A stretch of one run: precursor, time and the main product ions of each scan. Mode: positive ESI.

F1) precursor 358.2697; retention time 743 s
[69.0717 9.8], [70.0685 3.0], [86.0980 100.0], [171.1156 2.1]
[199.1814 64.6], [227.1772 23.6], [245.1857 12.6], [257.1828 3.9]
[340.1239 2.2], [341.0875 3.7]

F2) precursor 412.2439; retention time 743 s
[70.0675 29.1], [72.0824 70.0], [116.0685 23.8], [152.1079 19.0]
[170.1171 65.3], [180.1057 23.3], [198.1117 100.0], [215.1371 39.6]
[269.1952 34.8], [297.1752 38.3]

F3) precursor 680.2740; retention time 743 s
[145.0279 13.1], [177.0544 82.5], [210.1036 7.0], [280.2058 4.0]
[308.2047 4.5], [309.0958 100.0], [337.1309 5.0], [441.1241 10.0]
[441.1454 7.2], [680.2784 21.0]

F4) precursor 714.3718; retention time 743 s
[213.1258 14.9], [226.1181 29.0], [263.1411 14.9], [339.2010 27.8]
[376.1934 13.0], [436.2572 15.5], [457.2425 13.6], [494.2135 29.8]
[599.3337 16.4], [714.3652 100.0]

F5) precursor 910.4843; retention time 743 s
[231.1708 14.0], [263.1382 42.5], [264.1428 24.7], [324.2247 18.6]
[439.2862 100.0], [440.2671 31.0], [440.2924 73.3], [471.2168 27.9]
[472.2271 26.1], [493.2149 25.1]

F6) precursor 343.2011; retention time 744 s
[70.0680 100.0], [86.0972 74.2], [137.0461 87.7], [137.1002 58.5]
[165.0749 51.4], [184.0937 47.5], [200.1229 63.6], [209.1268 57.8]
[244.0373 62.5], [297.1764 68.9]

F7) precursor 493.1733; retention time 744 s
[231.0722 26.2], [249.0855 38.2], [285.1194 4.9], [328.1287 5.4]
[346.1369 100.0], [350.1501 13.6], [378.1436 6.1], [382.1808 4.2]
[396.1530 45.2], [447.1981 7.3]

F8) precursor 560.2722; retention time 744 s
[70.0671 41.7], [155.0811 26.6], [263.1351 49.0], [279.1299 100.0]
[290.1482 12.3], [336.1580 63.9], [471.2397 13.3], [514.2702 36.5]
[542.2551 30.4], [560.2740 59.2]

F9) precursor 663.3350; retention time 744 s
[130.0870 30.8], [177.0540 17.0], [226.1213 45.8], [272.1252 54.1]
[279.1348 100.0], [385.2124 34.3], [476.2414 27.1], [477.2658 25.4]
[646.3477 50.3], [663.3399 54.8]

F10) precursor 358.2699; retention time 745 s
[69.0723 10.4], [70.0657 3.2], [86.0981 100.0], [132.1003 2.7]
[196.1032 2.7], [199.1147 2.7], [199.1804 85.8], [227.1768 27.5]
[245.1850 13.8], [341.0920 7.1]

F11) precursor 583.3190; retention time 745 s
[86.0980 49.8], [199.1856 42.2], [229.1568 56.5], [355.2373 100.0]
[408.2686 98.7], [419.1891 27.2], [420.2067 30.7], [436.2322 24.3]
[436.2624 31.3], [565.2765 37.6]

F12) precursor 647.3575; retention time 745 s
[86.0949 25.0], [226.1170 100.0], [227.1206 62.7], [280.1676 18.2]
[393.2401 59.2], [394.2419 18.0], [394.2605 32.3], [421.2447 66.8]
[422.2345 46.5], [629.2953 27.2]

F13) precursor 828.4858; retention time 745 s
[199.1832 24.6], [227.1737 34.4], [263.1372 60.6], [358.2645 45.7]
[358.2815 18.9], [439.2587 21.1], [440.2827 14.1], [471.2150 100.0]
[493.1996 38.7], [494.2206 19.4]

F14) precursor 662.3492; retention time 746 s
[217.1320 28.1], [245.1270 21.1], [302.1515 31.5], [314.1443 6.7]
[373.2233 22.8], [401.2166 23.2], [470.2310 11.0], [476.2510 100.0]
[587.3339 8.2], [662.3494 76.8]

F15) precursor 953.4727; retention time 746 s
[226.1164 20.0], [244.1302 54.8], [469.2369 75.7], [483.2609 19.0]
[485.2421 13.4], [486.2278 28.4], [710.3489 43.9], [729.3542 18.4]
[729.3794 17.9], [953.4677 100.0]

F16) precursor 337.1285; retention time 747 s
[120.0795 48.0], [178.0300 54.8], [205.0558 52.9], [216.0367 54.3]
[259.0615 39.6], [262.0809 46.5], [290.0761 88.5], [305.0990 66.9]
[306.1017 57.5], [337.1299 100.0]

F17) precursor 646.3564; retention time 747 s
[70.0685 12.0], [72.0827 10.5], [86.0971 15.6], [209.0957 12.1]
[226.1189 100.0], [280.1616 13.5], [393.2332 23.4], [393.2596 41.1]
[421.2409 75.5], [518.2961 19.0]

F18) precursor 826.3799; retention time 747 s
[245.1230 25.7], [355.1560 22.4], [356.1672 25.6], [360.1873 23.2]
[466.1857 49.7], [467.1869 68.6], [683.3181 37.3], [710.3035 27.0]
[711.3046 87.8], [711.3339 100.0]

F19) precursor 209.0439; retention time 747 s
[51.0292 4.8], [55.0225 9.2], [66.0095 4.4], [67.0167 9.1]
[77.0403 12.3], [87.0059 3.8], [113.0228 42.5], [141.0166 100.0]
[181.0475 9.9], [209.0437 15.5]

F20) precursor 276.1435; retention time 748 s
[70.0709 14.5], [86.0970 99.7], [108.0128 9.0], [126.0227 9.7]
[158.1198 100.0], [169.0730 4.2], [193.9090 9.0]

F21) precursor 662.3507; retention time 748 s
[217.1328 21.4], [245.1300 20.9], [302.1458 10.8], [302.1612 7.8]
[373.2220 13.0], [401.2171 16.4], [476.2524 100.0], [587.3154 7.5]
[587.3268 9.0], [662.3527 50.9]

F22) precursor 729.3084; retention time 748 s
[70.0668 4.4], [227.1025 8.8], [263.1389 33.9], [314.1886 2.7]
[360.1920 100.0], [467.1644 10.8], [489.2252 4.3], [683.2974 2.7]
[711.2794 4.3], [729.3018 31.7]

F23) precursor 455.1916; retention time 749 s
[70.0679 10.1], [187.0560 11.0], [215.1389 35.4], [305.0549 10.5]
[309.1020 17.7], [312.1405 49.7], [367.1745 11.5], [414.1170 12.3]
[419.2895 20.6], [455.1931 100.0]

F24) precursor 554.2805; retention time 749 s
[138.0556 22.6], [213.1246 100.0], [267.0876 21.0], [267.0995 42.0]
[324.1251 65.5], [329.1539 35.0], [413.1670 26.1], [536.1965 29.8]
[536.2285 19.8], [554.2737 70.6]

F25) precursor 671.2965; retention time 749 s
[70.0689 10.0], [202.0704 10.2], [219.0857 15.0], [299.1143 16.5]
[316.1537 61.1], [376.2088 9.2], [463.1990 17.9], [509.1942 16.1]
[538.3057 19.3], [671.2997 100.0]

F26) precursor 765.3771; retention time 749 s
[458.2537 11.4], [493.1876 7.9], [557.2726 4.2], [711.3342 11.9]
[711.3680 7.9], [729.3562 19.2], [729.3843 4.8], [747.2806 4.9]
[747.3384 4.9], [765.3770 100.0]

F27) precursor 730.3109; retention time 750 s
[70.0674 8.0], [263.1378 32.1], [264.1455 19.6], [360.1902 88.1]
[361.1935 100.0], [452.2898 16.5], [467.1782 10.3], [468.1790 8.4]
[712.3146 9.3], [730.3121 53.9]

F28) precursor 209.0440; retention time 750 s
[55.0209 9.6], [59.0179 4.7], [67.0209 5.3], [77.0417 5.0]
[87.0072 4.5], [113.0213 36.7], [120.0757 8.0], [121.0814 3.6]
[141.0161 100.0], [209.0462 11.1]

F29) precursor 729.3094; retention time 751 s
[70.0670 4.5], [227.1028 10.7], [241.0790 4.4], [263.1395 31.4]
[360.1912 100.0], [370.1315 4.3], [467.1769 10.6], [489.2407 7.2]
[614.2378 6.4], [729.3070 40.9]

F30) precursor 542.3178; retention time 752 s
[70.0677 13.6], [72.0827 6.7], [169.0944 2.8], [215.1030 8.3]
[229.1552 100.0], [268.1577 3.5], [286.1664 4.8], [328.2247 8.1]
[383.2200 2.8], [542.3127 14.0]

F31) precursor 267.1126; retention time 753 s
[204.0793 16.3], [205.0720 13.5], [206.0824 62.2], [219.0922 30.2]
[220.0974 18.8], [221.1094 19.3], [232.0905 13.4], [234.0763 17.4]
[249.1031 81.2], [267.1134 100.0]

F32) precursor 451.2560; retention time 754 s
[70.0679 44.4], [120.0826 54.0], [128.0728 46.5], [137.0673 19.3]
[173.1219 21.6], [233.1158 18.8], [263.1273 26.7], [263.1435 100.0]
[285.0939 20.8], [451.2551 78.6]

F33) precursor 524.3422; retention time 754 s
[70.0671 47.3], [169.1325 100.0], [185.1656 27.9], [197.1250 77.0]
[213.1522 61.2], [310.2218 26.3], [312.1908 72.3], [381.2808 32.7]
[409.2918 39.6], [524.3491 23.5]

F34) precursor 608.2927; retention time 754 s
[70.0665 8.6], [185.0504 5.7], [229.0816 16.9], [262.3086 6.9]
[263.1383 100.0], [328.1491 10.5], [346.1662 5.4], [376.1775 5.1]
[590.2672 4.9], [608.2921 11.5]

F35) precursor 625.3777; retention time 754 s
[177.0556 10.5], [213.1272 8.3], [263.1469 10.2], [267.1712 22.0]
[338.1483 10.5], [360.1808 6.0], [380.2505 100.0], [494.1558 5.6]
[582.2508 6.1], [607.2073 6.2]

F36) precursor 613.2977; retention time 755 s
[144.0800 39.4], [173.0925 28.4], [182.0606 27.4], [209.0948 26.3]
[284.1710 28.3], [312.1725 28.4], [360.1907 26.6], [441.2160 77.5]
[500.2147 28.2], [613.2985 100.0]

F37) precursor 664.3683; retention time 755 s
[169.1344 45.0], [197.1271 17.3], [229.1537 8.8], [240.0936 11.2]
[309.1523 9.7], [310.2136 14.7], [337.1527 25.2], [408.2225 25.5]
[436.2188 100.0], [549.3115 92.1]

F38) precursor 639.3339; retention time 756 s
[86.0984 20.4], [227.1026 29.7], [243.1334 27.7], [254.1455 14.5]
[282.1474 12.3], [367.2349 48.8], [395.2284 57.0], [524.2712 100.0]
[593.2408 14.5], [639.3350 8.5]

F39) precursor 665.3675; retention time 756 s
[169.1301 32.5], [197.1285 15.6], [408.2174 33.8], [409.2413 36.6]
[436.2197 39.3], [437.2218 100.0], [549.3143 14.7], [550.3026 83.0]
[550.3237 63.3], [647.2633 42.5]

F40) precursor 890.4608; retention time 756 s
[227.0992 23.3], [244.1366 11.1], [355.1630 60.0], [421.2403 22.4]
[470.2296 46.8], [647.3363 15.3], [664.3643 24.0], [775.4015 100.0]
[872.4165 12.1], [890.4737 81.0]

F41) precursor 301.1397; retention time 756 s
[70.0686 100.0], [84.0469 42.3], [103.0547 17.8], [120.0796 59.4]
[128.0618 10.8], [170.0912 16.7], [195.0762 13.4], [213.0907 22.2]
[241.0855 24.8], [301.1405 40.2]

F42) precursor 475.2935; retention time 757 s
[55.0596 6.3], [70.0709 14.2], [72.0826 24.0], [86.0979 69.3]
[177.0544 7.5], [185.1677 75.1], [213.1582 68.2], [263.1443 100.0]
[314.1304 15.0], [457.1863 18.1]

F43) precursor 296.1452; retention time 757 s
[72.0825 15.0], [120.0810 11.4], [137.0601 100.0], [195.0911 31.2]
[196.1024 13.8], [209.1077 11.5], [222.1040 38.0], [235.1110 13.8]
[236.1181 60.5], [237.1235 84.4]

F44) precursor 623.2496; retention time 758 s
[138.0518 2.4], [235.1028 2.8], [236.1076 3.4], [263.1397 2.5]
[378.1346 2.1], [382.1701 5.2], [383.1805 12.1], [475.1794 5.6]
[476.1841 11.2], [623.2519 100.0]

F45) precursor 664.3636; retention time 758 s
[169.1338 57.9], [197.1256 15.4], [240.0945 12.3], [310.2163 17.6]
[337.1521 20.5], [408.2233 22.6], [425.2734 13.9], [436.2140 100.0]
[549.2764 29.2], [549.3057 79.5]

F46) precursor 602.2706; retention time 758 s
[70.0668 13.3], [263.1411 34.9], [264.1443 35.1], [265.1444 22.4]
[340.1384 7.1], [360.1874 30.8], [361.1931 73.1], [362.1991 100.0]
[584.2547 7.6], [602.2673 39.5]

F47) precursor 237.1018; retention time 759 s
[115.0531 9.9], [167.0709 20.2], [192.0701 14.4], [193.0742 34.0]
[194.0803 16.6], [209.1046 14.4], [219.0881 20.1], [221.0693 67.0]
[222.0766 75.2], [237.1000 100.0]

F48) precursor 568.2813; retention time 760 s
[70.0675 26.4], [120.0818 10.6], [213.1245 83.0], [215.1391 100.0]
[217.1324 9.0], [229.1556 6.6], [245.1264 9.8], [360.1930 35.3]
[453.2139 10.7], [568.2828 26.8]

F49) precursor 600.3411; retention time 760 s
[70.0673 16.6], [195.0757 4.2], [217.1318 8.3], [255.0947 5.4]
[263.1377 71.7], [314.1807 5.8], [338.1344 18.8], [360.1902 100.0]
[457.2039 3.7], [485.1973 3.9]

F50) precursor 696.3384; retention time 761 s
[181.0944 15.0], [208.1101 11.7], [209.0947 14.1], [217.1332 23.6]
[337.1492 72.2], [369.1392 25.8], [434.2044 14.6], [482.2211 25.1]
[553.2789 57.5], [581.2715 100.0]

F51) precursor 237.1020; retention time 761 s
[166.0650 14.0], [167.0707 18.6], [192.0700 15.1], [193.0755 33.2]
[194.0817 16.6], [209.1053 17.3], [219.0903 21.6], [221.0694 72.3]
[222.0773 79.1], [237.1004 100.0]

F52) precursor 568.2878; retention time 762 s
[70.0668 33.3], [120.0795 19.0], [213.1227 100.0], [215.1373 70.9]
[217.1322 13.6], [229.1541 40.1], [245.1289 17.7], [360.1885 48.5]
[453.2088 7.5], [568.2828 43.7]

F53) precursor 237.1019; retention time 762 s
[166.0640 13.6], [167.0728 16.0], [192.0722 13.3], [193.0768 30.0]
[194.0814 13.1], [209.1039 15.5], [219.0914 20.4], [221.0701 51.5]
[222.0782 72.7], [237.1006 100.0]

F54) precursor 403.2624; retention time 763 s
[72.0823 18.6], [136.0746 23.3], [144.1023 100.0], [145.1047 48.1]
[221.0317 17.0], [244.0945 17.9], [272.1714 36.2], [296.0746 16.4]
[339.1673 17.6], [380.1632 37.2]

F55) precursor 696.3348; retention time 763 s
[181.0969 10.2], [217.1339 20.7], [327.1776 9.3], [337.1483 72.6]
[360.1930 18.6], [434.2033 14.0], [488.2614 10.6], [553.2819 48.6]
[581.2725 100.0], [696.3391 32.9]

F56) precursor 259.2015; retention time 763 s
[55.0574 10.4], [58.0673 3.6], [69.0719 32.2], [72.0826 66.0]
[86.0970 100.0], [143.0688 3.4], [146.1182 42.7], [185.1625 6.8]
[241.1160 4.2], [259.2037 4.3]

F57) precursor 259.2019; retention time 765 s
[55.0574 10.5], [56.0529 2.7], [57.0597 3.4], [69.0719 25.2]
[72.0830 59.7], [86.0980 100.0], [146.1168 45.1], [185.1670 4.6]
[259.1983 3.1]

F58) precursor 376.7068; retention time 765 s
[70.0674 100.0], [120.0786 18.8], [136.0757 88.3], [137.0792 18.2]
[169.1329 25.1], [217.1358 34.4], [229.1560 22.1], [235.1438 50.4]
[263.1398 47.3], [279.1366 31.7]

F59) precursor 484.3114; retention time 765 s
[70.0667 23.6], [86.0965 10.7], [157.0947 9.3], [169.1384 5.0]
[213.1279 6.1], [215.1379 100.0], [420.1392 5.6], [425.2225 4.5]
[466.1418 11.9], [466.2499 7.1]

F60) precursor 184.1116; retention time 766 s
[115.0534 14.1], [128.0582 6.6], [141.0676 29.3], [154.0623 10.5]
[156.0779 8.0], [166.0661 6.6], [167.0739 30.6], [168.0793 52.6]
[169.0861 100.0], [184.1104 64.2]

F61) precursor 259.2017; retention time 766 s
[55.0568 11.5], [56.0539 2.1], [57.0593 4.0], [69.0716 25.8]
[72.0827 69.8], [86.0976 100.0], [146.1173 49.6], [185.1640 5.7]

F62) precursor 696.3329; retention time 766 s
[208.1064 14.4], [217.1328 25.3], [245.1272 14.7], [337.1526 74.7]
[360.1874 19.3], [434.2094 20.3], [553.2655 24.8], [553.2882 25.6]
[581.2696 100.0], [696.3231 65.2]

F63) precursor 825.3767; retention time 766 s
[217.1332 14.6], [245.1264 13.5], [258.1092 16.4], [337.1504 26.3]
[360.1903 17.8], [466.1891 39.9], [563.2394 14.0], [682.3101 35.8]
[710.3058 100.0], [825.3683 87.6]

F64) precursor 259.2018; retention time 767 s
[55.0580 8.6], [57.0598 4.5], [69.0721 24.6], [72.0825 55.5]
[86.0981 100.0], [146.1175 54.1], [185.1645 5.8], [259.1989 3.9]

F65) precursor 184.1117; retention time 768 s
[115.0557 14.6], [127.0526 8.9], [141.0696 37.2], [154.0635 12.8]
[156.0797 9.9], [166.0639 9.8], [167.0727 50.6], [168.0802 54.2]
[169.0869 100.0], [184.1098 68.8]

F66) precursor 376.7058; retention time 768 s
[70.0668 93.1], [72.0821 17.2], [136.0761 100.0], [217.1342 29.3]
[229.1586 17.0], [235.1420 50.2], [263.1419 49.0], [279.1310 20.9]
[279.1554 16.6], [360.1926 24.5]

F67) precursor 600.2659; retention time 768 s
[70.0664 19.6], [166.0854 18.3], [181.0960 21.8], [209.0906 26.4]
[217.1303 11.8], [263.1378 100.0], [338.1325 14.3], [374.1679 13.4]
[392.1798 19.6], [600.2612 52.1]

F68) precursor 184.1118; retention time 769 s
[115.0555 10.7], [128.0604 7.6], [141.0693 32.5], [154.0653 12.0]
[156.0793 10.8], [166.0622 8.0], [167.0729 32.2], [168.0800 43.8]
[169.0881 100.0], [184.1108 64.3]

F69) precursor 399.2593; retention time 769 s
[70.0671 15.6], [86.0979 100.0], [116.0694 24.6], [143.1187 68.6]
[171.1107 16.6], [229.1533 33.3], [239.1754 17.0], [242.1228 13.2]
[284.1996 18.5], [381.1530 56.2]

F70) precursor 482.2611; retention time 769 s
[70.0678 15.9], [72.0826 12.1], [129.0648 13.7], [144.1022 100.0]
[195.0787 10.9], [212.1038 17.6], [224.0877 13.6], [240.0959 49.3]
[311.1663 19.1], [339.1649 20.7]

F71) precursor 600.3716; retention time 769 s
[70.0663 20.3], [166.0863 27.1], [181.0962 23.5], [209.0910 23.4]
[217.1325 13.6], [227.1017 11.8], [263.1392 100.0], [338.1354 20.7]
[392.1818 20.8], [582.2566 16.0]

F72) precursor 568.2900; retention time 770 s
[70.0668 26.1], [120.0798 8.1], [183.1478 5.2], [213.1232 50.7]
[229.1544 100.0], [245.1291 6.7], [360.1932 19.0], [425.2288 5.8]
[453.2108 5.8], [568.2850 23.4]

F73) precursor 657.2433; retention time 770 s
[150.0577 80.0], [237.0893 73.2], [346.1385 49.1], [383.1711 40.5]
[401.1978 40.0], [477.1819 90.1], [495.1884 100.0], [560.3069 20.3]
[639.2256 21.6], [639.3202 21.6]

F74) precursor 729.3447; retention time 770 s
[70.0680 7.6], [233.1284 12.7], [245.1118 100.0], [261.1183 7.4]
[291.1608 5.0], [322.1766 11.6], [457.2493 6.8], [459.2209 5.2]
[485.2534 4.8], [505.2259 34.4]

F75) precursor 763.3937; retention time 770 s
[217.1342 17.7], [245.1285 22.0], [302.1498 26.3], [373.2308 14.5]
[401.2249 15.4], [476.2468 100.0], [670.3631 21.0], [688.3859 28.2]
[709.3597 13.5], [745.3721 19.8]

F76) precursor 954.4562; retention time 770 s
[226.1169 48.7], [245.1161 29.6], [322.1716 13.5], [470.2166 100.0]
[485.2439 17.1], [486.2315 31.9], [710.3488 41.3], [730.3339 39.2]
[936.3750 12.3], [936.4031 12.3]

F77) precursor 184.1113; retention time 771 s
[115.0532 12.5], [128.0601 9.3], [139.0531 8.5], [141.0692 34.4]
[156.0802 7.6], [166.0635 12.1], [167.0726 39.2], [168.0820 25.1]
[169.0866 100.0], [184.1104 68.8]

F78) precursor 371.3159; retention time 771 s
[73.0480 32.6], [178.9643 9.0], [207.0292 11.1], [222.9370 5.6]
[248.9895 11.5], [250.9636 59.3], [265.0149 7.0], [266.9975 100.0]
[281.0496 21.4], [355.0677 39.5]

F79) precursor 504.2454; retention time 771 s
[70.0667 31.3], [136.0734 25.6], [177.0504 16.7], [229.1532 100.0]
[230.1573 46.3], [234.0819 15.6], [310.0813 22.0], [333.1489 12.9]
[468.2283 23.7], [476.1971 18.8]

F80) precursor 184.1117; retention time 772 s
[115.0563 17.5], [128.0616 12.2], [141.0702 38.3], [154.0633 12.7]
[156.0787 9.3], [166.0604 10.3], [167.0718 73.9], [168.0807 53.3]
[169.0874 100.0], [184.1103 79.5]

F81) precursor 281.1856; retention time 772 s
[70.0677 33.0], [97.0656 20.4], [149.0224 11.6], [150.0271 8.1]
[151.0319 13.5], [156.1385 100.0], [166.1236 28.3], [184.1326 7.9]
[194.1160 14.3], [281.1850 60.4]

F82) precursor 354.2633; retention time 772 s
[162.0908 21.4], [176.1088 10.5], [177.1129 20.9], [190.1206 13.4]
[218.1521 5.7], [290.2121 8.4], [302.2035 4.7], [318.2375 100.0]
[336.2528 56.2], [354.2614 75.1]

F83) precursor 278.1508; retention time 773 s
[70.0661 100.0], [103.0537 15.7], [112.0738 42.4], [147.0430 29.8]
[161.0939 24.6], [162.0780 19.7], [163.0928 16.5], [179.1023 17.3]
[197.1224 14.5], [232.1365 23.6]

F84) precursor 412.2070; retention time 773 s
[70.0672 26.8], [86.0964 16.8], [116.0682 15.1], [188.0895 100.0]
[197.1199 11.6], [197.1294 25.4], [250.0495 7.8], [264.1194 10.7]
[394.1609 13.1], [412.2067 23.4]

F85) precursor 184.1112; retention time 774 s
[77.0424 10.9], [115.0544 17.5], [128.0595 9.3], [139.0544 9.7]
[141.0692 46.8], [166.0603 12.8], [167.0743 69.1], [168.0818 100.0]
[169.0878 90.8], [184.1075 90.2]

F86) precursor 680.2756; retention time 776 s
[145.0277 13.5], [177.0545 78.9], [195.0641 4.0], [249.0789 2.7]
[291.0896 2.1], [309.0988 100.0], [405.1193 9.2], [441.1428 20.1]
[663.4299 5.2], [680.2798 4.6]

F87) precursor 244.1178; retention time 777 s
[56.0554 24.1], [69.0685 7.1], [84.0469 100.0], [85.0634 15.9]
[128.0626 14.6], [130.0484 31.9], [167.0836 44.4], [170.0970 22.4]
[198.0864 12.1], [226.0914 6.5]

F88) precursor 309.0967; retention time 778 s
[69.0370 4.1], [89.0390 23.2], [117.0327 30.4], [134.0411 4.0]
[145.0281 86.6], [149.0620 21.2], [177.0534 100.0], [196.0992 4.0]
[219.0824 6.1], [237.1211 6.1]

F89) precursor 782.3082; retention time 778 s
[145.0280 8.7], [177.0541 62.5], [195.0629 3.1], [291.0779 2.8]
[309.0961 100.0], [405.1198 5.8], [423.1453 2.5], [441.1326 22.8]
[573.1730 5.8], [782.3091 2.4]

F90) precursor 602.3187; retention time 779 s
[70.0666 9.9], [183.1491 7.7], [211.1446 14.0], [217.1327 7.6]
[245.1137 53.5], [358.2105 12.4], [360.1883 5.0], [392.1780 15.6]
[489.2255 7.3], [602.3143 100.0]

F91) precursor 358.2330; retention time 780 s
[70.0670 33.7], [74.0601 10.3], [86.0996 43.0], [87.1005 8.2]
[116.0656 10.0], [134.1076 8.9], [144.1011 100.0], [183.1534 8.9]
[187.1427 61.1], [215.1507 11.2]

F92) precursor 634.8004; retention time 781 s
[70.0673 23.1], [136.0793 38.5], [203.1024 100.0], [209.0949 26.3]
[226.1190 67.4], [389.1794 51.7], [447.2206 28.5], [451.2330 31.5]
[486.2329 25.2], [597.2686 49.4]

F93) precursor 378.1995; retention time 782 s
[72.0825 20.0], [86.0983 15.4], [120.0805 99.3], [219.1480 70.2]
[228.0976 25.7], [228.1095 16.2], [233.1619 23.2], [265.1122 30.0]
[279.1789 15.0], [378.1964 100.0]

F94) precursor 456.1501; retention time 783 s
[69.0395 5.7], [117.0351 9.4], [130.0643 4.2], [144.1027 4.9]
[145.0293 40.3], [149.0612 4.4], [177.0546 100.0], [214.1217 5.3]
[309.0931 56.6], [438.1873 5.7]

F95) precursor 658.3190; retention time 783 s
[120.0797 19.3], [158.0774 11.2], [175.1098 9.8], [253.1061 8.2]
[255.1346 11.2], [272.1601 100.0], [419.2291 11.4], [432.0833 7.7]
[560.1865 7.0], [640.3734 7.5]

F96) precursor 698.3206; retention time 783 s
[227.1041 33.0], [228.1104 23.3], [343.1763 26.4], [375.1786 20.7]
[554.2627 29.3], [582.2443 21.5], [583.2298 22.9], [583.2598 85.5]
[680.2678 35.6], [698.3278 100.0]

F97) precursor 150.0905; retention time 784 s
[51.0305 33.9], [53.0412 34.5], [77.0370 56.5], [78.0323 68.8]
[79.0502 33.1], [79.0584 30.1], [80.0492 100.0], [92.0449 32.5]
[93.0604 32.7], [150.0919 95.5]

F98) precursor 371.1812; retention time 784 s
[73.0485 29.6], [178.9638 7.6], [222.9389 6.6], [248.9896 15.1]
[250.9648 42.3], [265.0188 8.1], [266.9991 100.0], [281.0515 18.7]
[285.0106 7.5], [355.0701 29.2]

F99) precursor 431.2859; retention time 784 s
[86.0979 29.3], [173.1296 80.9], [201.1208 100.0], [225.0237 66.4]
[231.1718 37.8], [243.0282 45.9], [300.1892 26.1], [413.1146 47.6]
[413.1472 41.4], [431.2840 62.7]

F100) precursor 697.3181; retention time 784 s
[199.1090 20.7], [227.1013 55.3], [245.1260 12.8], [324.1555 12.7]
[342.1665 29.7], [346.1733 13.4], [374.1694 32.5], [489.2334 31.5]
[554.2552 19.7], [582.2526 100.0]

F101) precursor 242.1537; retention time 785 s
[143.0730 5.0], [156.0797 5.6], [158.0950 12.5], [170.0955 6.7]
[174.1266 5.0], [198.1279 5.3], [199.0992 7.3], [226.1214 100.0]
[227.1303 18.5], [242.1527 80.6]

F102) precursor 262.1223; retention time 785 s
[91.0566 26.1], [107.0555 42.4], [127.0529 25.7], [167.0702 47.1]
[234.0999 31.3], [241.0853 28.3], [244.1099 35.6], [246.0950 100.0]
[247.1090 35.8], [262.1238 33.2]

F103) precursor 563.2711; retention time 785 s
[70.0679 28.9], [86.0975 19.4], [144.0999 22.6], [199.1845 16.3]
[263.1352 100.0], [301.1322 12.7], [322.1714 13.2], [407.2720 12.7]
[435.2596 32.8], [519.1648 14.3]

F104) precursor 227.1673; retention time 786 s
[115.0521 13.9], [129.0610 9.6], [153.0199 26.4], [156.0766 21.1]
[157.0877 72.1], [168.0680 9.4], [179.0333 10.8], [183.0897 100.0]
[184.0956 53.4], [209.0461 21.0]

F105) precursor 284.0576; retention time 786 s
[72.9382 11.9], [126.9840 19.7], [150.9850 9.4], [168.9948 26.1]
[174.9816 11.3], [177.0013 7.7], [207.0089 7.9], [223.0063 8.6]
[225.0220 100.0], [243.0312 29.0]

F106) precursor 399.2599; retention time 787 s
[86.0989 19.6], [137.0415 20.9], [143.1157 13.3], [144.0995 13.4]
[193.0652 20.1], [193.0790 17.8], [211.0906 100.0], [346.2631 19.7]
[381.1737 29.4], [381.3060 22.9]

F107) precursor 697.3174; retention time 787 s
[70.0673 11.8], [199.1079 18.5], [227.1026 69.7], [342.1649 29.4]
[374.1745 34.1], [425.2205 13.3], [453.2198 13.7], [554.2527 16.8]
[554.2768 14.2], [582.2529 100.0]

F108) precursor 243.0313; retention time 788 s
[154.0606 7.5], [158.1002 8.2], [175.1176 8.6], [182.0851 14.0]
[195.0936 12.7], [200.1034 8.6], [225.0249 7.8], [226.1179 15.0]
[227.1240 100.0], [228.1348 19.6]

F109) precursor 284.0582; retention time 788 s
[72.9382 13.6], [120.9735 5.8], [126.9828 17.5], [150.9837 8.2]
[168.9912 33.6], [174.9818 14.2], [207.0097 10.9], [223.0044 7.4]
[225.0201 100.0], [243.0305 35.6]

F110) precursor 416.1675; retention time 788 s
[153.0096 11.5], [153.0244 25.6], [154.0214 18.1], [191.0373 22.0]
[209.0496 50.7], [210.0506 66.2], [214.0603 9.7], [227.0588 100.0]
[228.0623 70.3], [257.1791 12.8]

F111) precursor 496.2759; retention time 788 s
[70.0661 47.4], [101.0799 31.1], [144.1004 78.3], [197.1256 45.8]
[209.0908 49.7], [225.1178 46.4], [229.1557 33.8], [255.1316 32.9]
[353.1753 100.0], [455.0937 33.0]

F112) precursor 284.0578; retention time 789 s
[70.9594 9.3], [72.9381 11.2], [126.9842 22.1], [150.9819 10.0]
[168.9947 40.1], [174.9812 7.9], [176.9980 10.2], [207.0081 11.9]
[225.0211 100.0], [243.0317 33.5]

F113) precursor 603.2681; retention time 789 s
[153.0213 2.5], [191.0380 2.1], [209.0483 15.5], [227.0594 53.6]
[245.0717 3.9], [397.1405 2.0], [415.1640 100.0]

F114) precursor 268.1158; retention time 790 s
[153.0211 53.7], [165.0204 18.7], [181.0951 38.3], [182.0954 18.8]
[191.0391 21.8], [196.0932 23.0], [209.0483 75.5], [224.1485 43.4]
[227.0559 75.0], [268.1165 100.0]

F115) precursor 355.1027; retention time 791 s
[70.0675 26.8], [113.0569 22.5], [133.0311 45.0], [165.0740 24.3]
[189.0167 53.7], [207.0263 100.0], [225.0358 21.3], [292.1113 24.3]
[293.1230 24.3], [337.1552 21.7]

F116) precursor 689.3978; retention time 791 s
[156.0770 16.1], [169.1336 8.8], [197.1280 4.5], [269.1618 7.7]
[322.1763 9.5], [393.2491 6.4], [421.2439 9.8], [465.2817 11.0]
[534.3274 5.3], [689.3992 100.0]

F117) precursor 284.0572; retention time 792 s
[72.9384 10.6], [126.9834 18.3], [150.9856 10.0], [168.9924 31.6]
[177.0051 11.5], [187.0016 15.5], [195.0000 13.6], [207.0083 22.6]
[225.0174 100.0], [243.0309 53.7]

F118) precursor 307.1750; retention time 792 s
[120.0799 22.8], [162.0896 17.7], [219.0921 39.6], [232.0992 39.3]
[245.1077 26.3], [247.1226 100.0], [248.1295 24.2], [259.0836 17.6]
[261.1404 15.2], [292.1180 13.6]

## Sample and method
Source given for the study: vinegar
Acquired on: Agilent 5977B,  TripleTOF5600
Material: commercial vinegar
Title: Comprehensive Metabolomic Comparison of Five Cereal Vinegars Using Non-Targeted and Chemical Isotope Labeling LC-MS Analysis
